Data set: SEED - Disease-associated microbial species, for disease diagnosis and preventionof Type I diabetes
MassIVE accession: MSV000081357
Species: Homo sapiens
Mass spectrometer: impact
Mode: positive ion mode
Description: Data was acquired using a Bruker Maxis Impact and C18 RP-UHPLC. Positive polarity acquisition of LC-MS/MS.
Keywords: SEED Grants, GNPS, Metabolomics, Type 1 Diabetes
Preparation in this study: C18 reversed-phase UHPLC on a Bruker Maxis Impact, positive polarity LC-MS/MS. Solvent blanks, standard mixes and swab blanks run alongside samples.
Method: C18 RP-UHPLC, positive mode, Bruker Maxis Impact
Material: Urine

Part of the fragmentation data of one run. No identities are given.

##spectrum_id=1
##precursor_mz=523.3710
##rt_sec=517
#Mass|rel. int.
112.089|0.063
322.873|0.025
520.363|0.030
520.500|0.022
521.289|0.028
521.354|0.250
521.496|0.034
523.371|1.000
//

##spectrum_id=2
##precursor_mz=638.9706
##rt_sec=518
#Mass|rel. int.
117.092|0.449
175.136|0.482
303.144|0.374
305.163|0.213
313.201|0.298
325.202|0.711
331.219|0.198
337.109|0.664
338.114|0.223
339.259|0.204
389.264|0.375
447.306|0.314
505.339|0.346
563.388|0.206
621.426|0.306
635.449|0.561
636.420|0.342
636.453|0.385
636.512|0.213
636.894|0.302
637.441|1.000
//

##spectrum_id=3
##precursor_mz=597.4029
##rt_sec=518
#Mass|rel. int.
87.045|0.021
259.120|0.019
261.135|0.091
574.395|0.030
574.898|0.042
594.359|0.022
594.400|0.062
594.883|0.021
595.359|0.039
595.400|0.053
597.403|1.000
//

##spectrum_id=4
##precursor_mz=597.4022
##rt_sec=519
#Mass|rel. int.
261.133|0.147
574.402|0.060
593.889|0.050
594.356|0.040
594.403|0.072
594.904|0.038
595.404|0.147
597.405|1.000
//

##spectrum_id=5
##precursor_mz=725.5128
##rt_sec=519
#Mass|rel. int.
89.061|0.047
133.091|0.054
198.976|0.054
542.507|0.049
706.167|0.056
706.499|0.092
722.398|0.173
722.470|0.104
722.521|0.078
722.978|0.048
723.402|0.081
723.491|0.268
725.513|1.000
//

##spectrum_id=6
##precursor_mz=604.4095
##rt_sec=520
#Mass|rel. int.
101.060|0.031
261.116|0.029
333.208|0.059
337.106|0.034
365.144|0.174
366.138|0.031
428.247|0.047
428.738|0.027
601.381|0.064
601.436|0.210
601.905|0.026
602.446|0.102
604.410|1.000
//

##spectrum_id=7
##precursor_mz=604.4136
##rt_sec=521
#Mass|rel. int.
90.979|0.051
101.061|0.038
261.117|0.031
333.203|0.025
365.143|0.114
366.142|0.029
428.237|0.024
601.069|0.042
601.329|0.028
601.423|0.122
602.447|0.043
604.408|1.000
//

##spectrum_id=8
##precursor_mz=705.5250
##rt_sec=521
#Mass|rel. int.
108.087|0.013
158.966|0.017
175.136|0.019
184.076|0.155
185.080|0.016
215.148|0.014
226.955|0.026
306.283|0.013
337.099|0.015
365.142|0.205
366.146|0.030
367.150|0.016
467.320|0.014
496.342|0.015
542.451|0.058
670.470|0.035
670.979|0.014
684.465|0.018
702.522|0.061
703.506|0.077
703.965|0.029
705.525|1.000
//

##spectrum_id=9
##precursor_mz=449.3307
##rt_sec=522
#Mass|rel. int.
447.302|0.104
449.331|1.000
//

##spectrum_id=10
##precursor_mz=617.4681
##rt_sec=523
#Mass|rel. int.
289.946|0.018
291.940|0.021
317.177|0.051
331.961|0.055
337.110|0.019
351.964|0.042
352.950|0.020
393.976|0.081
411.985|0.023
413.983|0.046
415.983|0.070
456.001|0.056
457.994|0.022
475.999|0.081
477.998|0.119
540.015|0.424
558.026|0.132
614.389|0.020
614.463|0.019
615.440|0.092
615.738|0.027
617.470|1.000
//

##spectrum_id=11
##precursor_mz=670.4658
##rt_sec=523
#Mass|rel. int.
117.094|0.018
175.135|0.007
325.205|0.016
365.138|0.018
505.342|0.007
640.453|0.010
667.097|0.009
667.408|0.028
667.464|0.036
667.523|0.053
667.624|0.017
667.906|0.018
668.410|0.015
668.462|0.026
668.525|0.027
670.469|1.000
//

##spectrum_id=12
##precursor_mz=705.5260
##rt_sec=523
#Mass|rel. int.
133.091|0.021
156.107|0.019
158.085|0.020
158.965|0.018
184.076|0.233
185.083|0.017
226.954|0.056
261.113|0.020
349.191|0.022
365.142|0.191
366.145|0.071
536.553|0.020
540.467|0.027
542.447|0.068
543.450|0.024
670.468|0.134
670.973|0.104
671.478|0.033
702.534|0.118
703.504|0.126
703.971|0.028
705.524|1.000
//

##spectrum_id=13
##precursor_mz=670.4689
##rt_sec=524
#Mass|rel. int.
90.980|0.007
117.094|0.008
175.135|0.006
325.204|0.006
365.146|0.015
505.342|0.005
667.394|0.015
667.450|0.020
667.522|0.023
667.628|0.007
667.888|0.006
667.964|0.008
668.409|0.013
668.465|0.014
668.531|0.010
668.961|0.005
670.469|1.000
//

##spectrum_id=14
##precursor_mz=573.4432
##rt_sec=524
#Mass|rel. int.
261.114|0.031
337.112|0.066
338.114|0.012
365.146|0.028
460.824|0.012
570.381|0.013
570.447|0.013
571.375|0.035
571.430|0.050
571.712|0.010
571.875|0.012
573.443|1.000
//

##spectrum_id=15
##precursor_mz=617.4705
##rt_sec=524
#Mass|rel. int.
248.986|0.016
269.942|0.018
331.960|0.032
337.105|0.019
351.966|0.031
353.961|0.018
393.975|0.051
413.980|0.075
415.982|0.043
455.995|0.048
476.002|0.068
477.999|0.120
494.008|0.017
540.017|0.273
541.026|0.017
558.025|0.093
614.464|0.023
615.398|0.073
615.450|0.104
615.739|0.016
615.899|0.019
617.471|1.000
//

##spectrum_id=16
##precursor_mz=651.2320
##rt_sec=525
#Mass|rel. int.
337.046|0.021
337.111|1.000
338.114|0.207
339.115|0.021
648.439|0.069
648.937|0.032
649.369|0.027
649.443|0.070
//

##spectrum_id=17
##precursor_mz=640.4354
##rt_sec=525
#Mass|rel. int.
117.090|0.038
305.162|0.098
322.872|0.052
325.203|0.199
326.207|0.054
337.110|0.142
590.387|0.050
604.904|0.054
637.429|0.238
637.739|0.076
637.903|0.055
638.318|0.052
638.369|0.052
638.434|0.141
638.510|0.073
640.437|1.000
//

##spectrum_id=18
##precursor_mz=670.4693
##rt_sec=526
#Mass|rel. int.
117.093|0.010
175.134|0.006
186.128|0.005
505.344|0.005
667.434|0.005
667.476|0.006
667.528|0.007
668.458|0.006
668.519|0.006
670.469|1.000
//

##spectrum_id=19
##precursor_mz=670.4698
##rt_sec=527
#Mass|rel. int.
117.093|0.006
175.136|0.005
389.261|0.008
447.301|0.005
667.456|0.006
667.523|0.005
670.470|1.000
//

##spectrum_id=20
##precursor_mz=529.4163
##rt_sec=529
#Mass|rel. int.
527.365|0.023
527.403|0.039
529.417|1.000
//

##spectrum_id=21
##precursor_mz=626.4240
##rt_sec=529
#Mass|rel. int.
393.980|0.025
414.988|0.020
457.000|0.026
479.008|0.023
540.016|0.042
541.017|0.094
542.028|0.021
559.026|0.033
603.419|0.072
603.929|0.039
622.039|0.039
622.927|0.034
623.042|1.000
623.364|0.054
623.445|0.038
623.870|0.024
624.045|0.276
624.378|0.033
624.438|0.029
624.745|0.021
626.424|0.847
//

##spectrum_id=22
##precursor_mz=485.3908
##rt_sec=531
#Mass|rel. int.
90.981|0.034
483.296|0.033
483.352|0.174
485.388|1.000
//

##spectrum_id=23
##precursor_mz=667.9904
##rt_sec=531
#Mass|rel. int.
115.075|0.251
117.093|0.432
175.135|0.388
244.172|0.274
313.202|0.247
325.206|0.253
365.140|0.198
389.256|0.447
447.296|0.401
459.332|0.509
460.333|0.247
505.348|0.388
563.391|0.253
664.459|0.276
664.614|0.574
664.765|0.190
664.962|0.211
665.500|1.000
665.620|0.353
666.449|0.560
//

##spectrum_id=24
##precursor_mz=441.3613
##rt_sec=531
#Mass|rel. int.
123.117|0.026
135.119|0.031
240.921|0.033
342.851|0.026
389.169|0.030
438.354|0.251
438.511|0.101
439.358|0.134
439.516|0.058
441.363|1.000
//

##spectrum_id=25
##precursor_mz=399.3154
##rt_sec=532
#Mass|rel. int.
397.296|0.049
397.337|0.250
399.314|1.000
//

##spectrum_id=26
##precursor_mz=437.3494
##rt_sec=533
#Mass|rel. int.
107.085|0.065
121.104|0.085
133.102|0.041
137.134|0.051
147.119|0.064
149.095|0.059
175.152|0.041
177.166|0.076
189.167|0.046
233.192|0.091
235.174|0.121
287.244|0.187
437.348|1.000
//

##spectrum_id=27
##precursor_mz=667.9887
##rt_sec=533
#Mass|rel. int.
115.076|0.232
117.092|0.202
158.967|0.239
313.203|0.241
325.204|0.254
337.105|0.176
365.138|0.318
366.144|0.195
389.259|0.268
447.297|0.215
459.334|0.542
505.337|0.226
619.419|0.224
664.480|0.467
664.619|0.507
664.770|0.176
665.453|0.675
665.509|1.000
665.616|0.338
665.954|0.176
666.223|0.268
666.458|0.465
//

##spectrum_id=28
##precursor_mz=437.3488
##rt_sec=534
#Mass|rel. int.
95.088|0.042
109.103|0.050
121.101|0.056
135.079|0.035
135.118|0.036
137.135|0.034
149.100|0.053
171.118|0.027
173.137|0.031
175.151|0.027
184.891|0.030
187.151|0.036
189.169|0.035
199.150|0.031
215.144|0.034
233.192|0.078
235.173|0.044
257.226|0.027
285.227|0.033
287.241|0.084
435.286|0.042
437.349|1.000
//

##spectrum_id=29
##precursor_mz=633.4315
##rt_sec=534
#Mass|rel. int.
101.061|0.037
117.096|0.026
158.965|0.050
226.953|0.055
451.847|0.021
608.057|0.032
608.400|0.033
630.435|0.088
630.923|0.033
631.434|0.335
633.432|1.000
//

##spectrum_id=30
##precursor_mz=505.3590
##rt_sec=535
#Mass|rel. int.
252.880|0.024
420.818|0.029
438.840|0.021
460.325|0.026
461.335|0.106
463.365|0.044
481.376|0.031
502.354|0.087
502.859|0.041
503.323|0.062
503.353|0.069
505.357|1.000
//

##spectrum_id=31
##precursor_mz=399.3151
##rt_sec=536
#Mass|rel. int.
93.074|0.026
291.270|0.033
399.314|1.000
//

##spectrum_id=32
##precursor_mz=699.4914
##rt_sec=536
#Mass|rel. int.
175.134|0.005
184.077|0.015
226.953|0.011
313.201|0.007
349.188|0.013
362.931|0.005
438.293|0.006
447.301|0.013
459.336|0.014
460.334|0.005
505.339|0.014
670.467|0.005
695.964|0.007
696.093|0.006
696.458|0.013
696.916|0.006
696.966|0.009
697.477|0.031
697.975|0.018
699.490|1.000
//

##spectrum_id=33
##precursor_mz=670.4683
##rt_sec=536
#Mass|rel. int.
90.978|0.023
226.953|0.031
233.084|0.039
325.199|0.050
365.134|0.035
459.335|0.050
619.412|0.028
633.426|0.035
666.953|0.037
667.096|0.078
667.437|0.123
667.475|0.099
667.655|0.042
667.773|0.029
667.964|0.065
668.456|0.071
668.960|0.049
670.468|1.000
//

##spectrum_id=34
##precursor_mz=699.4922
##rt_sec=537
#Mass|rel. int.
157.110|0.006
184.076|0.006
226.955|0.011
349.191|0.013
447.301|0.008
505.340|0.006
696.472|0.007
696.966|0.009
697.474|0.017
697.976|0.009
699.490|1.000
//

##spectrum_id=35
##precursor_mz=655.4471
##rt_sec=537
#Mass|rel. int.
305.161|0.048
311.303|0.032
337.110|0.251
338.115|0.201
339.117|0.041
340.114|0.015
520.785|0.016
521.328|0.018
619.428|0.023
632.446|0.028
632.941|0.046
633.454|0.017
637.745|0.018
652.086|0.042
652.419|0.125
652.753|0.066
652.944|0.032
653.075|0.023
653.443|0.171
653.941|0.120
655.447|1.000
//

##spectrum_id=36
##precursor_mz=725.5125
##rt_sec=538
#Mass|rel. int.
371.243|0.025
380.252|0.017
389.261|0.018
409.272|0.039
438.290|0.025
467.313|0.033
496.340|0.023
505.352|0.015
542.499|0.015
545.386|0.018
612.414|0.022
621.433|0.015
622.437|0.019
679.468|0.019
706.490|0.015
707.463|0.017
721.983|0.015
722.403|0.043
722.481|0.034
723.412|0.020
723.500|0.052
725.511|1.000
//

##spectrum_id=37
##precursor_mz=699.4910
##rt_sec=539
#Mass|rel. int.
117.093|0.008
175.136|0.007
226.956|0.005
389.255|0.006
447.298|0.006
505.344|0.007
563.385|0.006
696.471|0.005
697.484|0.009
697.972|0.006
699.490|1.000
//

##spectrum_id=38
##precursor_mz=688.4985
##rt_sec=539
#Mass|rel. int.
81.033|0.076
99.081|0.072
115.076|0.075
117.094|0.298
157.123|0.090
175.136|0.191
233.179|0.086
313.203|0.094
331.214|0.139
389.255|0.229
390.258|0.084
447.301|0.203
505.342|0.243
563.389|0.165
621.431|0.217
655.439|0.162
655.944|0.098
679.470|0.088
685.447|0.143
685.484|0.159
686.464|1.000
686.965|0.638
//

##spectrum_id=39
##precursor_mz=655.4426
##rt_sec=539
#Mass|rel. int.
305.162|0.018
311.302|0.022
312.300|0.009
337.110|0.131
338.075|0.009
338.112|0.134
339.116|0.024
608.386|0.009
632.441|0.036
632.944|0.039
633.457|0.010
652.080|0.022
652.434|0.076
652.743|0.012
652.940|0.027
653.094|0.015
653.449|0.072
655.446|1.000
//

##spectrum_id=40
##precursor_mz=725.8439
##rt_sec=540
#Mass|rel. int.
117.092|0.015
186.126|0.014
233.173|0.013
244.170|0.016
337.110|0.020
371.246|0.015
380.248|0.014
409.271|0.022
438.295|0.026
447.298|0.020
467.322|0.020
496.335|0.019
496.844|0.014
551.574|0.013
699.494|0.018
706.168|0.014
722.474|0.022
722.993|0.022
723.409|0.024
723.506|0.045
723.572|0.018
725.846|1.000
//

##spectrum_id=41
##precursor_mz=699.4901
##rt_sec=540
#Mass|rel. int.
117.093|0.006
175.136|0.005
389.257|0.005
447.299|0.006
505.342|0.008
563.387|0.006
697.475|0.005
699.489|1.000
//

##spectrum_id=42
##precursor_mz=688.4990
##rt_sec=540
#Mass|rel. int.
117.092|0.297
157.107|0.144
175.135|0.226
186.126|0.116
233.177|0.116
255.159|0.086
313.203|0.162
331.213|0.119
389.256|0.294
447.301|0.237
505.339|0.194
506.342|0.088
563.384|0.214
564.386|0.092
621.429|0.156
655.447|0.135
655.943|0.102
679.470|0.105
685.491|0.108
686.398|0.091
686.465|1.000
686.967|0.892
//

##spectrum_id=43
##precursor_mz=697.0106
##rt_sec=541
#Mass|rel. int.
117.092|0.424
157.107|0.340
175.135|0.446
186.126|0.234
215.148|0.168
233.179|0.270
313.206|0.164
331.213|0.240
389.258|0.511
429.290|0.193
447.297|0.458
505.342|0.406
506.350|0.180
563.388|0.369
621.429|0.277
664.447|0.364
664.956|0.177
679.469|0.297
693.466|1.000
694.468|0.641
695.477|0.676
//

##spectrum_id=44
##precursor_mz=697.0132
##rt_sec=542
#Mass|rel. int.
117.092|0.394
157.105|0.238
175.134|0.320
186.126|0.268
233.176|0.331
313.202|0.217
331.211|0.146
371.245|0.147
389.256|0.494
447.301|0.453
505.346|0.445
506.346|0.165
563.383|0.331
564.386|0.164
621.432|0.312
622.440|0.205
664.452|0.332
664.954|0.187
679.467|0.277
693.469|1.000
694.469|0.741
695.478|0.447
//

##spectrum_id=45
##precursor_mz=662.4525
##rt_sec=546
#Mass|rel. int.
101.061|0.049
158.965|0.025
337.106|0.050
365.139|0.033
599.440|0.069
658.938|0.066
659.441|0.128
659.519|0.119
659.935|0.040
660.089|0.030
660.454|0.079
660.518|0.076
660.946|0.024
662.454|1.000
//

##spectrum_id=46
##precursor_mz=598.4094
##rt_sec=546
#Mass|rel. int.
90.978|0.025
422.853|0.028
595.388|0.085
595.856|0.041
595.901|0.036
596.400|0.040
598.409|1.000
//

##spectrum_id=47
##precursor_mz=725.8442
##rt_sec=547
#Mass|rel. int.
87.046|0.011
117.093|0.021
351.232|0.013
380.254|0.025
389.255|0.012
409.274|0.025
409.781|0.011
438.294|0.023
447.298|0.026
496.341|0.016
505.344|0.016
525.361|0.012
563.386|0.020
599.439|0.027
621.425|0.011
679.476|0.014
722.816|0.020
723.156|0.031
723.398|0.022
723.498|0.044
723.829|0.016
725.846|1.000
//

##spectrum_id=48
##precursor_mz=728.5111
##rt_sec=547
#Mass|rel. int.
724.984|0.109
725.510|0.843
725.845|1.000
725.987|0.037
726.179|0.662
726.515|0.306
726.848|0.136
728.512|0.490
//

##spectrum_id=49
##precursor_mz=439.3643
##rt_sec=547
#Mass|rel. int.
109.103|0.069
175.151|0.055
233.192|0.067
287.238|0.075
421.359|0.120
437.250|0.100
439.365|1.000
//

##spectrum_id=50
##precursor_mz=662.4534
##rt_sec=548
#Mass|rel. int.
101.060|0.036
337.108|0.040
599.440|0.148
658.942|0.243
659.446|0.253
659.522|0.217
659.938|0.070
660.452|0.105
660.516|0.104
660.953|0.074
662.454|1.000
//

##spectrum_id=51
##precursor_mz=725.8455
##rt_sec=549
#Mass|rel. int.
117.092|0.012
175.133|0.022
186.128|0.016
215.147|0.012
331.212|0.014
371.246|0.015
380.257|0.012
381.258|0.011
389.260|0.017
447.301|0.019
467.320|0.022
467.824|0.012
496.844|0.013
505.344|0.017
525.353|0.012
554.377|0.017
621.431|0.012
679.471|0.015
722.813|0.018
723.407|0.020
723.509|0.033
725.846|1.000
//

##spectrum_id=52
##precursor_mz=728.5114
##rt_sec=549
#Mass|rel. int.
724.981|0.057
725.510|0.583
725.846|0.645
725.987|0.020
726.180|0.444
726.514|0.211
726.849|0.072
728.512|1.000
//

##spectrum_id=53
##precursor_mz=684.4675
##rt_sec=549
#Mass|rel. int.
365.139|0.024
366.147|0.020
367.143|0.014
661.467|0.051
661.958|0.040
662.475|0.011
680.452|0.010
680.955|0.167
681.456|0.112
681.962|0.040
682.412|0.012
682.459|0.015
682.535|0.010
682.622|0.034
682.966|0.020
684.467|1.000
//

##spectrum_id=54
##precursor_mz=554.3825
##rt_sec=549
#Mass|rel. int.
216.927|0.058
226.957|0.082
551.402|0.080
551.641|0.049
552.392|0.110
554.383|1.000
//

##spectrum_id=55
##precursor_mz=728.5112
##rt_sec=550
#Mass|rel. int.
389.255|0.008
724.980|0.037
725.509|0.324
725.845|0.361
725.981|0.012
726.179|0.290
726.512|0.128
726.849|0.056
728.511|1.000
//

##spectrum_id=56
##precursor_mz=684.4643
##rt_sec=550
#Mass|rel. int.
226.952|0.008
337.109|0.014
338.117|0.010
365.145|0.013
366.142|0.010
661.465|0.046
661.901|0.009
661.963|0.031
662.458|0.011
662.964|0.008
680.453|0.014
680.954|0.166
681.399|0.009
681.458|0.114
681.957|0.037
682.460|0.015
682.625|0.044
684.465|1.000
//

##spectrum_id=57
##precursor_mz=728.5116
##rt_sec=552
#Mass|rel. int.
117.093|0.007
175.136|0.005
389.258|0.005
447.298|0.007
505.345|0.007
563.383|0.007
724.983|0.017
725.510|0.200
725.845|0.230
726.179|0.160
726.513|0.078
726.849|0.031
728.511|1.000
//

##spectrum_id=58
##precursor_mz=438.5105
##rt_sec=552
#Mass|rel. int.
242.286|0.035
322.868|0.025
438.510|1.000
//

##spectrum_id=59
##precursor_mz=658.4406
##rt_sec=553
#Mass|rel. int.
305.162|0.056
654.953|0.069
655.442|0.115
655.966|0.082
656.193|0.101
656.459|0.144
658.438|1.000
//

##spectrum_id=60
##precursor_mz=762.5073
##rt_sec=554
#Mass|rel. int.
184.079|0.031
226.954|0.031
337.107|0.021
445.243|0.021
727.492|0.030
728.512|1.000
729.011|0.784
729.400|0.022
729.513|0.395
730.016|0.150
730.506|0.032
759.498|0.028
759.566|0.093
760.576|0.065
762.511|0.037
//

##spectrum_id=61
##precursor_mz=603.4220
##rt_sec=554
#Mass|rel. int.
226.954|0.090
365.140|0.114
600.458|0.148
601.423|0.364
601.918|0.193
603.419|1.000
//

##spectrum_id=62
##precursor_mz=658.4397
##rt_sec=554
#Mass|rel. int.
158.964|0.057
460.814|0.037
654.945|0.044
655.093|0.039
655.453|0.125
655.962|0.046
656.201|0.053
656.451|0.094
658.438|1.000
//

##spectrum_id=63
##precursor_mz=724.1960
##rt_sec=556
#Mass|rel. int.
117.091|0.667
157.105|0.378
157.123|0.326
175.134|0.603
186.129|0.568
233.175|0.475
337.108|0.326
389.256|0.702
409.770|0.329
438.299|0.336
447.303|1.000
448.304|0.342
467.314|0.490
496.336|0.348
505.340|0.724
563.385|0.726
621.426|0.692
679.472|0.774
680.475|0.369
691.973|0.377
720.980|0.553
721.513|0.524
//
